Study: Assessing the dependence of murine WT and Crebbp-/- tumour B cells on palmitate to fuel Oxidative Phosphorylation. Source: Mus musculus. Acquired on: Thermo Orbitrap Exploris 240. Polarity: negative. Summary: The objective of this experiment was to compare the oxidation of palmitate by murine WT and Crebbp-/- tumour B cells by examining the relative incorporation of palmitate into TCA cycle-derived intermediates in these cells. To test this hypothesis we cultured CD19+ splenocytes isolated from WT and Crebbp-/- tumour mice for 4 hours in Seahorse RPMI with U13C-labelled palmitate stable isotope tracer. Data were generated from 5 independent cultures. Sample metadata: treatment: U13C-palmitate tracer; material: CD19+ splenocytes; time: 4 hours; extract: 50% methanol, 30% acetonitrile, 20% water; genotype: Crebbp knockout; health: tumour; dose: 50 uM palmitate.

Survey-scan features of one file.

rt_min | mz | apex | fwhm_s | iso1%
9.83 | 723.925 | 1.7e5 | 19 | -
9.83 | 625.934 | 1.4e5 | 21 | -
9.83 | 259.013 | 6.0e4 | 23 | -
9.83 | 583.966 | 5.0e4 | 16 | -
9.83 | 837.866 | 3.6e4 | 18 | -
9.84 | 259.022 | 4.8e5 | 7 | 12
9.84 | 356.999 | 3.2e5 | 7 | 11
9.84 | 543.935 | 1.1e5 | 22 | -
9.84 | 256.910 | 7.2e4 | 34 | -
9.84 | 454.976 | 5.5e4 | 6 | -
9.84 | 416.966 | 3.6e4 | 6 | -
9.86 | 262.963 | 7.8e4 | 7 | -
9.86 | 282.963 | 7.3e4 | 6 | -
9.86 | 647.931 | 5.3e4 | 29 | -
9.86 | 506.013 | 4.6e4 | 14 | -
9.87 | 184.986 | 7.0e5 | 6 | 8
9.87 | 174.947 | 5.8e5 | 34 | -
9.87 | 168.981 | 9.7e4 | 24 | -
9.87 | 296.869 | 7.7e4 | 27 | -
9.87 | 604.969 | 7.5e4 | 16 | 42
9.87 | 332.891 | 7.2e4 | 26 | -
9.87 | 342.929 | 6.7e4 | 6 | -
9.87 | 545.968 | 5.2e4 | 38 | -
9.87 | 745.907 | 4.9e4 | 17 | -
9.87 | 725.888 | 4.2e4 | 12 | -
9.89 | 652.047 | 5.5e4 | 7 | -
9.89 | 316.877 | 4.4e4 | 22 | -
9.90 | 314.880 | 5.1e5 | 26 | -
9.90 | 742.069 | 6.2e4 | 11 | -
9.90 | 647.915 | 5.8e4 | 36 | -
9.90 | 272.924 | 5.4e4 | 31 | -
9.90 | 358.887 | 4.8e4 | 47 | -
9.90 | 663.894 | 4.6e4 | 27 | -
9.94 | 272.883 | 6.4e5 | 4 | -
9.94 | 116.929 | 6.4e5 | 4 | -
9.94 | 197.895 | 5.8e5 | 4 | -
9.94 | 195.906 | 4.0e5 | 4 | -
9.94 | 178.884 | 3.2e5 | 4 | -
9.94 | 352.850 | 2.5e5 | 4 | -
9.94 | 354.839 | 2.1e5 | 4 | -
9.94 | 275.872 | 1.6e5 | 5 | -
9.94 | 192.911 | 1.3e5 | 3 | -
9.94 | 390.868 | 4.9e4 | 12 | -
9.94 | 118.999 | 3.9e4 | 56 | -
9.97 | 74.025 | 1.7e5 | 24 | -
9.97 | 336.888 | 1.5e5 | 53 | -
9.97 | 392.857 | 6.4e4 | 23 | -
9.97 | 315.880 | 5.7e4 | 17 | -
9.97 | 256.917 | 4.1e4 | 36 | -
9.98 | 374.847 | 6.9e4 | 18 | -
10.00 | 276.895 | 6.7e4 | 104 | -
10.01 | 118.952 | 1.6e5 | 180 | -
10.01 | 456.846 | 4.1e4 | 52 | -
10.03 | 98.967 | 1.0e5 | 45 | -
10.03 | 403.014 | 4.2e4 | 15 | -
10.03 | 466.001 | 3.6e4 | 90 | -
10.04 | 195.906 | 4.0e5 | 5 | -
10.04 | 197.895 | 3.4e5 | 5 | -
10.04 | 178.884 | 2.0e5 | 4 | -
10.04 | 196.885 | 1.6e5 | 5 | -
10.04 | 192.911 | 1.3e5 | 4 | -
10.04 | 275.872 | 1.3e5 | 6 | -
10.04 | 354.839 | 1.1e5 | 5 | -
10.06 | 196.923 | 7.0e4 | 9 | -
10.06 | 499.988 | 4.0e4 | 12 | -
10.08 | 387.035 | 3.7e5 | 7 | -
10.08 | 289.068 | 3.1e5 | 8 | 14
10.08 | 402.011 | 2.8e5 | 13 | -
10.08 | 271.057 | 9.6e4 | 8 | -
10.08 | 314.896 | 7.3e4 | 11 | -
10.08 | 236.893 | 7.2e4 | 14 | -
10.08 | 314.871 | 4.3e4 | 17 | -
10.09 | 387.044 | 1.1e5 | 8 | -
10.09 | 476.820 | 3.8e4 | 51 | -
10.14 | 236.023 | 9.3e4 | 7 | -
10.15 | 294.906 | 4.6e4 | 48 | -
10.15 | 358.869 | 4.1e4 | 84 | -
10.17 | 744.084 | 9.3e4 | 8 | -
10.17 | 180.981 | 4.8e4 | 52 | -
10.19 | 116.929 | 5.0e5 | 4 | -
10.19 | 428.016 | 1.4e5 | 101 | -
10.19 | 371.538 | 6.4e4 | 8 | -
10.20 | 588.075 | 1.9e5 | 8 | 17
10.20 | 200.986 | 1.1e5 | 53 | -
10.20 | 396.854 | 3.7e4 | 40 | -
10.22 | 88.988 | 3.7e5 | 8 | -
10.22 | 611.145 | 1.4e5 | 10 | 25
10.22 | 228.921 | 8.9e4 | 7 | -
10.22 | 348.912 | 5.4e4 | 10 | -
10.22 | 253.924 | 3.8e4 | 13 | -
10.23 | 252.924 | 3.3e5 | 27 | -
10.23 | 234.914 | 2.5e5 | 29 | -
10.23 | 330.902 | 1.6e5 | 12 | -
10.23 | 312.891 | 1.6e5 | 11 | -
10.23 | 136.962 | 9.0e4 | 178 | -
10.23 | 186.965 | 4.7e4 | 10 | -
10.25 | 209.030 | 1.7e5 | 54 | -
10.25 | 200.943 | 4.2e4 | 79 | -
10.27 | 138.971 | 4.2e5 | 8 | -
10.27 | 238.910 | 1.4e5 | 101 | -
10.27 | 254.875 | 7.4e4 | 99 | -
10.27 | 324.919 | 4.6e4 | 7 | -
10.27 | 547.975 | 4.2e4 | 50 | -
10.28 | 166.975 | 3.3e5 | 8 | 11
10.28 | 244.952 | 1.4e5 | 7 | -
10.28 | 226.942 | 6.5e4 | 6 | -
10.30 | 117.929 | 3.3e5 | 6 | -
10.30 | 197.895 | 3.1e5 | 4 | -
10.30 | 192.911 | 2.3e5 | 4 | -
10.30 | 273.883 | 2.1e5 | 3 | -
10.30 | 352.850 | 1.9e5 | 4 | -
10.30 | 350.860 | 1.7e5 | 6 | -
10.30 | 275.872 | 1.5e5 | 4 | -
10.30 | 178.884 | 1.3e5 | 4 | -
10.30 | 118.918 | 7.7e4 | 4 | -
10.31 | 165.058 | 9.1e4 | 31 | -
10.31 | 261.073 | 3.7e4 | 6 | -
10.33 | 91.022 | 5.1e5 | 124 | -
10.33 | 264.942 | 4.8e5 | 6 | 8
10.33 | 216.909 | 1.9e5 | 4 | -
10.33 | 176.927 | 8.0e4 | 7 | -
10.33 | 247.057 | 5.9e4 | 8 | -
10.33 | 188.953 | 4.0e4 | 8 | -
10.34 | 330.892 | 7.7e4 | 36 | -
10.34 | 350.892 | 6.9e4 | 9 | -
10.34 | 332.881 | 6.3e4 | 8 | -
10.34 | 434.854 | 6.0e4 | 11 | -
10.34 | 406.025 | 5.8e4 | 9 | -
10.34 | 525.983 | 5.7e4 | 9 | -
10.34 | 349.902 | 5.0e4 | 22 | -
10.34 | 253.914 | 4.0e4 | 11 | -
10.34 | 350.900 | 4.0e4 | 66 | -
10.34 | 79.957 | 3.7e4 | 94 | -
10.36 | 175.016 | 4.1e5 | 3 | -
10.36 | 98.956 | 3.6e5 | 9 | -
10.36 | 254.904 | 3.6e5 | 8 | -
10.36 | 216.919 | 3.3e5 | 10 | -
10.36 | 216.909 | 3.1e5 | 5 | -
10.36 | 252.915 | 2.9e5 | 14 | -
10.36 | 196.923 | 2.8e5 | 6 | -
10.36 | 314.896 | 1.5e5 | 9 | -
10.36 | 118.942 | 9.2e4 | 8 | -
10.36 | 175.937 | 8.8e4 | 9 | -
10.36 | 238.901 | 8.5e4 | 10 | -
10.36 | 282.953 | 6.7e4 | 9 | -
10.36 | 196.932 | 5.9e4 | 8 | -
10.36 | 195.927 | 5.5e4 | 5 | -
10.36 | 336.869 | 5.4e4 | 6 | -
10.36 | 97.960 | 5.3e4 | 11 | -
10.36 | 98.964 | 5.3e4 | 15 | -
10.36 | 176.917 | 4.1e4 | 5 | -
10.36 | 406.015 | 3.7e4 | 5 | -
10.38 | 308.048 | 2.9e5 | 9 | 7
10.38 | 177.022 | 2.0e5 | 4 | -
10.38 | 272.914 | 1.7e5 | 9 | -
10.38 | 336.878 | 1.1e5 | 9 | -
10.38 | 232.884 | 5.9e4 | 8 | -
10.38 | 288.987 | 5.7e4 | 8 | -
10.38 | 426.880 | 5.3e4 | 39 | -
10.38 | 330.861 | 4.8e4 | 9 | -
10.38 | 450.820 | 3.7e4 | 7 | -
10.39 | 270.925 | 3.4e5 | 22 | -
10.39 | 428.006 | 7.5e4 | 11 | -
10.39 | 271.925 | 4.1e4 | 35 | -
10.39 | 158.935 | 3.9e4 | 13 | -
10.39 | 254.866 | 3.7e4 | 10 | -
10.41 | 176.019 | 5.8e5 | 5 | -
10.41 | 348.903 | 2.9e5 | 40 | -
10.42 | 129.019 | 7.0e5 | 8 | -
10.42 | 174.013 | 5.2e5 | 7 | -
10.42 | 177.023 | 3.8e5 | 6 | -
10.42 | 130.023 | 3.0e5 | 8 | -
10.42 | 131.026 | 2.9e5 | 8 | -
10.42 | 132.029 | 1.9e5 | 8 | -
10.42 | 111.009 | 1.6e5 | 8 | -
10.42 | 178.026 | 1.3e5 | 7 | -
10.42 | 87.036 | 9.1e4 | 7 | -
10.42 | 133.033 | 9.1e4 | 8 | -
10.42 | 112.012 | 8.2e4 | 8 | -
10.42 | 113.016 | 8.2e4 | 8 | -
10.42 | 179.029 | 4.3e4 | 8 | -
10.44 | 86.033 | 1.1e5 | 8 | -
10.44 | 152.927 | 8.2e4 | 182 | -
10.47 | 117.929 | 4.5e5 | 7 | -
10.47 | 428.838 | 4.5e4 | 21 | -
10.52 | 192.911 | 3.1e5 | 6 | -
10.52 | 273.883 | 2.5e5 | 6 | -
10.52 | 197.895 | 2.2e5 | 7 | 13
10.52 | 350.860 | 2.2e5 | 6 | -
10.52 | 352.850 | 1.5e5 | 11 | -
10.52 | 275.872 | 1.3e5 | 11 | -
10.52 | 178.884 | 1.2e5 | 10 | -
10.52 | 118.918 | 7.5e4 | 9 | -
10.52 | 270.889 | 6.5e4 | 5 | -
10.52 | 198.893 | 5.5e4 | 10 | -
10.55 | 149.009 | 8.1e4 | 55 | -
10.55 | 640.140 | 4.1e4 | 8 | -
10.56 | 482.961 | 6.8e5 | 22 | 22
10.56 | 442.017 | 4.6e5 | 18 | 11
10.56 | 561.976 | 3.7e4 | 23 | -
10.58 | 290.968 | 9.2e4 | 10 | -
10.58 | 504.931 | 6.6e4 | 27 | -
10.58 | 463.999 | 4.3e4 | 21 | -
10.58 | 189.040 | 4.0e4 | 13 | -
10.60 | 117.929 | 4.4e5 | 4 | -
10.60 | 114.934 | 1.9e5 | 7 | -
10.60 | 504.943 | 6.4e4 | 23 | 39
10.60 | 602.921 | 5.6e4 | 22 | -
10.61 | 484.968 | 1.2e5 | 20 | 42
10.61 | 172.993 | 4.3e4 | 46 | -
10.63 | 314.880 | 2.1e5 | 22 | -
10.63 | 184.986 | 1.1e5 | 30 | -
10.64 | 154.966 | 1.8e5 | 11 | -
10.64 | 604.070 | 1.0e5 | 8 | 16
10.64 | 215.056 | 5.5e4 | 116 | -
10.64 | 519.145 | 3.7e4 | 62 | -
10.68 | 312.891 | 2.4e5 | 43 | -
10.68 | 390.981 | 4.7e4 | 55 | -
10.68 | 390.868 | 4.5e4 | 44 | -
10.68 | 461.160 | 3.8e4 | 54 | -
10.69 | 139.007 | 3.4e5 | 48 | -
10.69 | 114.020 | 7.3e4 | 38 | -
10.69 | 175.025 | 4.4e4 | 8 | -
10.71 | 330.902 | 2.2e5 | 40 | -
10.71 | 165.019 | 1.2e5 | 217 | -
10.71 | 426.889 | 5.2e4 | 37 | -
10.71 | 408.879 | 4.9e4 | 32 | -
10.72 | 313.004 | 1.1e5 | 52 | -
10.72 | 253.924 | 5.4e4 | 48 | -
10.74 | 312.972 | 6.9e4 | 32 | -
10.76 | 390.950 | 4.0e4 | 34 | -
10.77 | 176.936 | 3.3e5 | 28 | -
10.77 | 404.880 | 4.6e4 | 8 | -
10.77 | 331.901 | 3.8e4 | 51 | -
10.79 | 326.916 | 2.1e5 | 7 | -
10.79 | 324.914 | 2.0e5 | 7 | -
10.79 | 328.920 | 1.9e5 | 9 | -
10.79 | 248.939 | 1.5e5 | 8 | -
10.79 | 250.942 | 1.5e5 | 7 | -
10.79 | 246.936 | 1.4e5 | 9 | -
10.79 | 205.035 | 8.6e4 | 27 | -
10.79 | 247.938 | 7.0e4 | 8 | -
10.79 | 406.883 | 5.0e4 | 9 | -
10.79 | 408.886 | 4.3e4 | 7 | -
10.80 | 325.916 | 9.3e4 | 9 | -
10.82 | 234.914 | 3.8e5 | 44 | -
10.85 | 193.026 | 4.2e5 | 9 | -
10.85 | 192.911 | 2.8e5 | 4 | -
10.85 | 117.929 | 2.3e5 | 4 | -
10.85 | 273.883 | 1.8e5 | 4 | -
10.85 | 350.860 | 1.5e5 | 4 | 24
10.85 | 196.903 | 1.1e5 | 4 | -
10.85 | 114.934 | 8.6e4 | 6 | -
10.85 | 196.910 | 7.5e4 | 9 | -
10.85 | 274.880 | 5.8e4 | 7 | -
10.87 | 265.148 | 4.2e4 | 52 | -
10.88 | 252.924 | 5.0e5 | 44 | -
10.88 | 348.912 | 1.1e5 | 43 | 21
10.88 | 116.983 | 4.5e4 | 36 | -
10.88 | 175.947 | 4.5e4 | 59 | -
10.88 | 294.880 | 4.1e4 | 51 | -
10.90 | 313.891 | 4.0e4 | 41 | -
10.92 | 235.913 | 3.8e4 | 54 | -
10.95 | 481.977 | 1.0e5 | 43 | -
10.95 | 196.929 | 8.0e4 | 129 | -
10.97 | 192.023 | 6.6e5 | 6 | -
10.97 | 78.959 | 4.2e5 | 4 | -
10.97 | 140.072 | 5.9e4 | 131 | -
10.97 | 449.998 | 5.5e4 | 103 | -
10.98 | 196.036 | 1.7e5 | 6 | -
11.00 | 297.000 | 6.0e4 | 16 | -
11.01 | 195.033 | 5.2e5 | 22 | -
11.01 | 173.009 | 1.6e5 | 20 | -
11.03 | 78.959 | 4.3e5 | 12 | -
11.03 | 175.016 | 1.0e5 | 19 | -
11.05 | 165.058 | 9.5e4 | 35 | -
11.05 | 176.019 | 5.0e4 | 21 | -
11.06 | 196.036 | 1.8e5 | 11 | -
11.06 | 294.993 | 7.6e4 | 21 | -
11.06 | 174.013 | 4.5e4 | 16 | -
11.08 | 192.023 | 7.0e5 | 16 | -
11.08 | 260.892 | 7.1e4 | 106 | -
11.08 | 197.040 | 7.0e4 | 21 | -
11.09 | 113.016 | 5.0e4 | 21 | -
11.13 | 117.929 | 3.1e5 | 4 | -
11.13 | 114.934 | 1.6e5 | 4 | -
11.14 | 114.020 | 6.5e4 | 11 | -
11.16 | 248.023 | 4.1e4 | 17 | -
11.19 | 579.027 | 2.3e5 | 9 | 27
11.24 | 114.020 | 5.6e4 | 10 | -
11.25 | 165.058 | 8.6e4 | 31 | 16
11.27 | 192.911 | 3.8e5 | 7 | -
11.27 | 117.929 | 3.7e5 | 7 | -
11.27 | 196.903 | 1.6e5 | 7 | -
11.27 | 196.905 | 8.6e4 | 5 | -
11.32 | 273.883 | 2.9e5 | 7 | -
11.32 | 350.860 | 2.5e5 | 4 | -
11.32 | 114.934 | 1.7e5 | 7 | -
11.32 | 118.927 | 9.7e4 | 8 | -
11.32 | 274.880 | 8.7e4 | 8 | -
11.32 | 316.888 | 5.6e4 | 21 | -
11.32 | 194.940 | 4.7e4 | 29 | -
11.35 | 286.014 | 1.8e5 | 157 | -
11.35 | 111.009 | 1.2e5 | 73 | -
11.36 | 338.989 | 4.1e4 | 85 | -
11.38 | 158.944 | 1.2e5 | 129 | -
11.38 | 112.012 | 4.4e4 | 77 | -
11.38 | 294.868 | 3.9e4 | 107 | -
11.41 | 172.958 | 5.7e5 | 29 | -
11.46 | 78.959 | 3.2e5 | 71 | -
11.46 | 192.920 | 1.5e5 | 218 | -
11.46 | 114.020 | 6.3e4 | 9 | -
11.48 | 172.958 | 6.0e5 | 5 | -
11.48 | 194.030 | 5.7e5 | 32 | -
11.48 | 162.960 | 6.0e4 | 45 | -
11.48 | 411.090 | 5.4e4 | 76 | -
11.48 | 243.087 | 3.7e4 | 89 | -
11.49 | 164.035 | 3.6e4 | 199 | -
11.51 | 307.995 | 9.0e4 | 128 | -
11.67 | 176.942 | 6.4e4 | 122 | -
11.69 | 521.983 | 1.2e5 | 52 | -
11.70 | 273.883 | 1.3e5 | 4 | -
11.70 | 350.860 | 1.1e5 | 4 | -
11.72 | 165.058 | 8.5e4 | 10 | -
11.73 | 172.958 | 6.7e5 | 11 | -
11.75 | 162.960 | 6.5e4 | 12 | -
11.77 | 272.883 | 6.3e5 | 5 | -
11.77 | 192.911 | 2.3e5 | 4 | -
11.78 | 198.954 | 5.7e4 | 243 | -
11.80 | 91.022 | 4.8e5 | 39 | -
11.80 | 258.891 | 6.9e4 | 119 | -
11.82 | 165.058 | 8.4e4 | 5 | -
11.86 | 227.092 | 4.0e4 | 289 | -
11.88 | 377.142 | 6.3e4 | 225 | -
11.88 | 272.992 | 5.5e4 | 13 | -
11.90 | 235.954 | 6.9e4 | 76 | -
11.91 | 165.058 | 8.2e4 | 11 | -
11.96 | 73.030 | 4.4e5 | 62 | -
11.96 | 192.911 | 3.2e5 | 4 | -
11.96 | 117.929 | 2.9e5 | 4 | -
11.96 | 273.883 | 2.0e5 | 4 | -
11.96 | 196.903 | 1.6e5 | 4 | -
11.96 | 350.860 | 1.4e5 | 5 | -
11.96 | 114.934 | 1.3e5 | 4 | -
11.96 | 118.927 | 7.3e4 | 5 | -
12.04 | 201.077 | 4.9e4 | 276 | -
12.06 | 206.047 | 2.0e5 | 256 | -
12.06 | 236.921 | 4.4e4 | 111 | -
12.07 | 347.987 | 4.6e4 | 73 | -
12.11 | 117.929 | 3.3e5 | 4 | -
12.11 | 192.911 | 3.0e5 | 4 | -
12.11 | 273.883 | 1.6e5 | 4 | -
12.11 | 114.934 | 1.4e5 | 4 | -
12.11 | 196.903 | 1.3e5 | 6 | -
12.11 | 350.861 | 1.2e5 | 5 | -
12.11 | 196.904 | 8.0e4 | 7 | -
12.11 | 118.927 | 7.7e4 | 5 | -
12.11 | 176.895 | 4.1e4 | 10 | -
12.17 | 165.058 | 8.5e4 | 13 | -
12.19 | 145.098 | 7.4e4 | 13 | -
12.20 | 313.931 | 4.2e4 | 76 | -
12.22 | 114.934 | 8.8e4 | 7 | -
12.22 | 118.918 | 5.9e4 | 5 | -
12.25 | 341.971 | 3.8e4 | 126 | -
12.32 | 272.883 | 5.6e5 | 4 | -
12.32 | 273.883 | 1.1e5 | 4 | -
12.32 | 165.058 | 8.4e4 | 8 | -
12.40 | 91.022 | 5.2e5 | 66 | -
12.40 | 165.058 | 7.7e4 | 9 | -
12.41 | 195.033 | 1.5e5 | 34 | -
12.43 | 81.046 | 5.6e5 | 5 | -
12.43 | 173.104 | 4.4e5 | 4 | -
12.43 | 118.927 | 3.8e4 | 4 | -
12.45 | 154.947 | 2.1e5 | 179 | -
12.45 | 232.925 | 1.4e5 | 167 | -
12.50 | 273.883 | 6.6e4 | 3 | -
12.53 | 391.040 | 4.1e4 | 11 | -
12.54 | 362.148 | 9.9e4 | 12 | -
12.54 | 347.216 | 6.1e4 | 9 | -
12.54 | 170.102 | 3.9e4 | 114 | -
12.56 | 195.086 | 4.2e5 | 12 | 6
12.56 | 369.198 | 1.2e5 | 9 | -
12.56 | 343.063 | 7.9e4 | 38 | -
12.56 | 301.051 | 7.0e4 | 13 | -
12.56 | 213.084 | 5.3e4 | 10 | -
12.56 | 504.151 | 4.8e4 | 11 | -
12.56 | 337.027 | 3.7e4 | 14 | -
12.57 | 131.083 | 3.0e5 | 12 | -
12.57 | 235.079 | 1.5e5 | 12 | -
12.57 | 229.062 | 1.3e5 | 12 | -
12.57 | 271.081 | 1.2e5 | 12 | -
12.57 | 178.060 | 1.2e5 | 12 | -
12.57 | 315.045 | 9.7e4 | 12 | -
12.57 | 295.034 | 6.2e4 | 13 | -
12.57 | 309.028 | 4.4e4 | 12 | -
12.57 | 118.051 | 3.9e4 | 115 | -
12.57 | 226.108 | 3.8e4 | 226 | -
12.59 | 169.098 | 3.9e5 | 220 | -
12.59 | 293.063 | 2.0e5 | 12 | -
12.59 | 384.192 | 1.9e5 | 12 | 15
